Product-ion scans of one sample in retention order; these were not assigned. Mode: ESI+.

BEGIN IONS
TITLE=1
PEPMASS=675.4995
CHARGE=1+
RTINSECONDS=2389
59.0499 21
66.8982 12
351.2748 7
363.1967 12
365.2133 100
366.2183 7
369.2833 13
383.2235 42
END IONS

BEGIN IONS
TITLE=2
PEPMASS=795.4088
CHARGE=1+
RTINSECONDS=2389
83.0861 11
371.1935 19
372.1946 5
373.2091 100
374.2136 23
375.2058 87
376.2076 42
377.2038 81
378.2086 5
391.2180 12
393.2159 10
395.2155 11
795.4055 33
END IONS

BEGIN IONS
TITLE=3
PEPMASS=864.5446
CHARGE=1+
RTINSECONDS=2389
90.9771 7
95.0862 5
126.0799 8
152.8046 6
163.9017 5
174.8565 6
203.9401 7
218.9393 43
221.9497 19
229.9556 9
237.0742 6
239.9616 6
247.9667 60
259.9662 13
260.7688 5
277.9756 10
278.0058 7
300.8603 6
357.2137 31
367.3199 77
371.1933 7
373.2073 45
377.2004 8
413.2410 7
431.2510 34
480.2208 12
481.5812 6
491.1881 27
493.2043 100
494.2085 9
509.1994 22
511.2153 8
527.2110 30
545.1406 21
757.5412 6
END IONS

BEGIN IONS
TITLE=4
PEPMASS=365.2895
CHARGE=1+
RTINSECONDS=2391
101.0583 5
266.2469 6
304.2218 8
333.2611 23
338.8001 8
345.1765 8
351.2737 100
352.2762 12
361.1823 10
363.1975 81
END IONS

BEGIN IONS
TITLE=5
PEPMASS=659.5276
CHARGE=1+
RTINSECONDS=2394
349.2402 51
367.2515 100
368.2549 8
373.1899 10
374.2125 6
375.2047 33
376.2070 6
385.2622 14
393.2159 4
END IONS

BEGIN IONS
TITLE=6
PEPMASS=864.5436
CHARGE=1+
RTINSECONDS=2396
73.0898 5
90.9770 9
95.0861 5
155.0111 4
167.1094 5
187.9447 7
203.1725 5
218.9391 47
221.9501 12
229.9565 8
247.9664 47
259.9667 24
277.9771 10
357.2148 8
367.3199 82
371.1898 8
373.2083 53
389.9014 6
431.2500 32
480.2253 19
491.1920 22
493.2050 100
494.2029 7
511.2167 27
527.2100 26
661.1619 7
END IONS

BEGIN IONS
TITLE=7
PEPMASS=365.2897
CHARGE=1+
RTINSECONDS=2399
101.0599 6
266.2474 7
304.2216 8
333.2612 21
338.8008 9
345.1770 7
351.2737 100
352.2761 14
359.1670 4
361.1818 10
363.1975 90
END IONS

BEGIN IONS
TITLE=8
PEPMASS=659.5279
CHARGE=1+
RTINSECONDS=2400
349.2405 50
367.2515 100
368.2558 8
373.1885 13
374.2129 7
375.2049 35
376.2070 6
385.2617 14
393.2163 4
END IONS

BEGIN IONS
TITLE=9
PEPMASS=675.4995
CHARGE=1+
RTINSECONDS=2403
59.0499 34
351.2750 8
363.1983 11
364.2114 4
365.2133 100
366.2177 9
369.2849 12
383.2239 41
END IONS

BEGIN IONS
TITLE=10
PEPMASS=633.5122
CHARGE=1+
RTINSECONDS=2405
89.0604 6
349.2409 51
367.2518 100
368.2538 7
375.1944 7
377.2041 16
385.2628 13
END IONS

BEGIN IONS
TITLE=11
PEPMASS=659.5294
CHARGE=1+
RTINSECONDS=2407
59.0499 5
66.9711 5
69.0705 4
349.2407 54
350.2428 4
367.2517 100
368.2564 7
373.1950 13
374.2148 7
375.2048 38
376.2065 6
385.2621 16
END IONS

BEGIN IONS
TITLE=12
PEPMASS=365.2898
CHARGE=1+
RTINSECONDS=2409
90.9772 5
101.0600 9
266.2482 9
304.2219 11
333.2612 23
334.2646 4
338.8013 13
345.1770 9
351.2736 100
352.2763 14
361.1816 11
363.1975 82
END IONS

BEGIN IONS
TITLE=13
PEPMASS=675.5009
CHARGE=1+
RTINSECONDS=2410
59.0499 36
89.0600 4
117.0914 15
351.2752 5
363.1972 7
365.2138 100
366.2162 7
369.2854 7
383.2237 41
384.2280 5
END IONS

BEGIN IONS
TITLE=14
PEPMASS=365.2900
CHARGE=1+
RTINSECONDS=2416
66.9558 6
90.9770 5
101.0600 7
266.2479 11
274.8722 5
304.2224 12
333.2608 21
338.8005 16
343.1601 5
345.1764 10
351.2737 100
352.2767 14
361.1821 10
363.1977 78
END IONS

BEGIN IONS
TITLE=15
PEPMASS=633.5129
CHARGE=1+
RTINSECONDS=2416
59.0498 11
89.0601 4
90.9771 4
349.2406 53
367.2515 100
368.2543 8
375.1923 4
377.2036 17
385.2621 13
END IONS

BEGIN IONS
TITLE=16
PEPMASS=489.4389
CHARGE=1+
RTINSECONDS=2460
489.3029 12
489.4391 100
END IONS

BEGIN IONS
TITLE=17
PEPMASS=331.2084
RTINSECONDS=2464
98.9845 19
258.8769 20
268.2632 13
269.2665 89
270.2694 13
284.8559 6
302.8666 23
331.2086 100
END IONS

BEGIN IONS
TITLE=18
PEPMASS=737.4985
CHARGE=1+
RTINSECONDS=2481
57.0629 2
57.9618 2
59.0498 4
88.0187 2
90.9772 3
152.8677 2
164.0085 3
195.0055 2
287.0477 2
383.2102 4
399.2235 4
401.2201 17
556.9942 2
697.0739 2
737.5022 100
END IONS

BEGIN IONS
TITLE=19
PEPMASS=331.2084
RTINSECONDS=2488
98.9845 16
258.8767 17
268.2632 12
269.2664 79
270.2696 12
284.8561 6
302.8666 21
331.2085 100
END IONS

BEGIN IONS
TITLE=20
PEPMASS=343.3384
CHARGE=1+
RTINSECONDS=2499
57.0706 7
67.0548 4
69.0705 5
73.0473 8
75.0266 13
77.0423 14
79.0214 5
81.0704 5
83.0861 5
91.0578 29
93.0370 36
95.0858 5
97.1015 8
105.0734 12
119.0885 5
208.8766 5
243.0838 7
270.8764 5
274.8718 6
282.2425 100
282.2780 10
283.2456 9
333.2484 10
END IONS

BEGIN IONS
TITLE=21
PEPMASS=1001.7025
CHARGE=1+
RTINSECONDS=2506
441.2972 100
442.2993 11
580.2862 5
583.3962 91
584.3998 15
END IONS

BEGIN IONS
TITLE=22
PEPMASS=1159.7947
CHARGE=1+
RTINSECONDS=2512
581.3813 7
583.3964 100
584.3994 23
585.4040 5
597.3755 6
598.3789 6
599.3909 90
600.3955 11
END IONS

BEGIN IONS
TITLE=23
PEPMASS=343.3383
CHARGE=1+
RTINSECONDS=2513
57.0707 5
71.0861 5
73.0474 7
75.0267 8
77.0423 12
79.0215 5
91.0578 28
93.0370 34
97.1016 5
105.0733 10
111.1171 5
119.0892 5
208.8760 5
240.2317 5
243.0840 5
270.8762 5
274.8719 7
282.2427 100
282.2783 12
283.2458 9
333.2491 5
END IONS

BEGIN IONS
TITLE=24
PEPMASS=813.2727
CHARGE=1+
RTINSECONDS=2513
184.0732 32
262.8873 14
292.8793 5
294.8767 15
304.8786 17
305.8805 7
306.8766 53
311.8895 6
312.8867 21
322.8885 23
323.8905 19
324.8873 100
325.8873 7
336.8885 8
354.8987 6
END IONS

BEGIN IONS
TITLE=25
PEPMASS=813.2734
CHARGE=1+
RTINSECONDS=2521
90.9771 4
184.0731 36
262.8879 10
294.8761 13
304.8771 12
305.8796 8
306.8768 49
312.8877 20
322.8887 20
323.8905 19
324.8873 100
583.3962 5
END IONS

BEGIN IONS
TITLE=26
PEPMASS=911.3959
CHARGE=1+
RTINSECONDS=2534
350.9883 10
577.2956 5
583.3959 100
584.3995 34
585.4017 5
END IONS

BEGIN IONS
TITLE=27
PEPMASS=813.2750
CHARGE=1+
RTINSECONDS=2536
59.0499 9
90.9772 6
184.0726 26
262.8867 7
294.8783 17
304.8777 8
305.8820 5
306.8773 60
312.8883 16
322.8890 21
323.8916 17
324.8877 100
325.8865 5
336.8894 5
354.8983 5
410.4650 4
583.3931 8
744.7048 4
795.5845 4
END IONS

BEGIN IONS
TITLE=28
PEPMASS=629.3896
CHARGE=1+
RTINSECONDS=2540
57.0343 4
59.0499 23
66.8899 19
89.0603 12
95.0859 4
129.0034 9
133.0860 5
143.0184 15
147.0140 24
155.0193 8
159.0138 5
161.0295 10
173.0296 15
189.0243 62
207.0351 9
229.1952 5
231.0353 23
240.2319 5
249.0456 100
250.0474 5
268.2637 5
301.1416 17
381.3505 8
460.2069 4
611.3552 12
END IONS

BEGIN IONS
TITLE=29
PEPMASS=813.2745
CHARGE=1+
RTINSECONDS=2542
59.0499 7
85.0660 4
90.9772 6
109.1012 5
184.0737 25
237.1301 5
262.8888 6
294.8763 8
304.8772 7
306.8764 61
312.8877 27
322.8885 21
323.8918 7
324.8874 100
325.8885 6
336.8881 8
569.2134 4
583.3956 17
740.9846 5
779.4127 6
END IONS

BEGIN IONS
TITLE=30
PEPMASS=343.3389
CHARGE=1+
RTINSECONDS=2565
57.0707 5
66.9682 4
69.0704 4
71.0861 4
73.0474 8
75.0266 12
77.0423 14
79.0214 5
81.0704 4
83.0860 5
91.0578 30
93.0370 33
95.0861 5
97.1015 5
105.0734 11
119.0891 6
208.8765 6
243.0839 5
270.8765 6
274.8717 7
282.2426 100
282.2778 9
283.2465 7
333.2476 9
END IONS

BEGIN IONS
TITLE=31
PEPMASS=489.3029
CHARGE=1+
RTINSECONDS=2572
57.0705 1
90.9770 1
176.9919 1
270.8757 1
334.8046 1
336.8025 3
338.7969 1
340.7968 1
360.7816 1
362.7785 3
364.7785 1
366.7766 1
377.1859 1
409.2281 5
445.2688 2
446.2730 1
489.3005 100
END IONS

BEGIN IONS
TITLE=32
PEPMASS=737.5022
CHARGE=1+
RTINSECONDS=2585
59.0498 5
80.9482 3
90.9772 9
120.0464 2
679.6937 3
737.5030 100
END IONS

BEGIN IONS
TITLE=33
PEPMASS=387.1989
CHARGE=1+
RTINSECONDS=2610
57.0707 8
59.0499 7
59.0610 4
60.0815 8
69.0707 6
90.9771 5
95.0859 4
149.0233 28
191.0320 5
212.9525 21
230.9636 5
247.0940 18
256.9423 19
263.0887 14
274.9527 100
275.9571 4
287.1464 84
292.9635 5
297.1680 4
321.1400 9
372.7590 7
387.1967 51
END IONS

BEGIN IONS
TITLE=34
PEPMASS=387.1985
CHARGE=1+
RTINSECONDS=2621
57.0707 6
59.0499 6
60.0814 5
66.9944 5
69.0704 5
90.9770 5
111.1171 5
149.0232 23
191.0310 5
212.9522 20
230.9635 5
247.0936 16
256.9416 21
263.0889 16
274.9527 100
278.1125 5
287.1461 76
288.1508 5
292.9638 4
321.1412 6
387.1964 50
END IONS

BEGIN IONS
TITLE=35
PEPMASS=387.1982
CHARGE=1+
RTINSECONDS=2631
57.0707 7
59.0498 5
69.0704 5
90.9769 5
149.0232 28
191.0313 5
212.9521 19
230.9628 5
247.0939 12
256.9418 19
263.0883 15
274.9525 100
278.1115 4
287.1462 80
288.1495 4
292.9633 5
321.1428 6
372.7633 4
387.1963 52
END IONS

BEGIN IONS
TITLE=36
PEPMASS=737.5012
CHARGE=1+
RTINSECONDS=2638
59.0499 4
63.9691 2
66.9144 2
78.0169 2
90.9771 10
487.1493 2
491.2563 2
737.5028 100
END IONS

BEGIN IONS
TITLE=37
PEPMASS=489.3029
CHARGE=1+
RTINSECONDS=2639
90.9767 1
95.0855 1
270.8755 1
334.8034 1
336.8023 4
338.7995 2
340.7972 2
360.7839 1
362.7827 2
364.7790 3
366.7793 2
373.1361 1
383.2109 1
409.2281 4
410.2325 1
445.2676 1
489.3000 100
END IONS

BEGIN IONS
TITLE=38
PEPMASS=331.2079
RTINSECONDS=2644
98.9846 17
240.8662 3
258.8770 19
268.2632 13
269.2665 83
270.2696 12
284.8559 7
302.8668 23
331.2087 100
END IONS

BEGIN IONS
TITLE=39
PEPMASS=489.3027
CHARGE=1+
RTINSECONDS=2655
57.0704 1
90.9769 1
270.8759 2
272.8737 1
334.8036 2
336.8028 4
338.7994 1
340.7966 2
352.7927 1
360.7839 1
362.7819 3
364.7782 2
366.7764 2
373.1345 1
383.2127 1
389.2127 1
409.2269 5
489.3002 100
END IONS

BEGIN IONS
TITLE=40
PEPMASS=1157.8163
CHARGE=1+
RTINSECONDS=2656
583.3961 41
597.4120 100
598.4168 13
END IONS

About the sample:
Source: Bathymodiolus puteoserpentis
MS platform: Q Exactive
Preparation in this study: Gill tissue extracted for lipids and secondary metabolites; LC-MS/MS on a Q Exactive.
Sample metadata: material: gill tissue
Dataset: Bathymodiolus comp
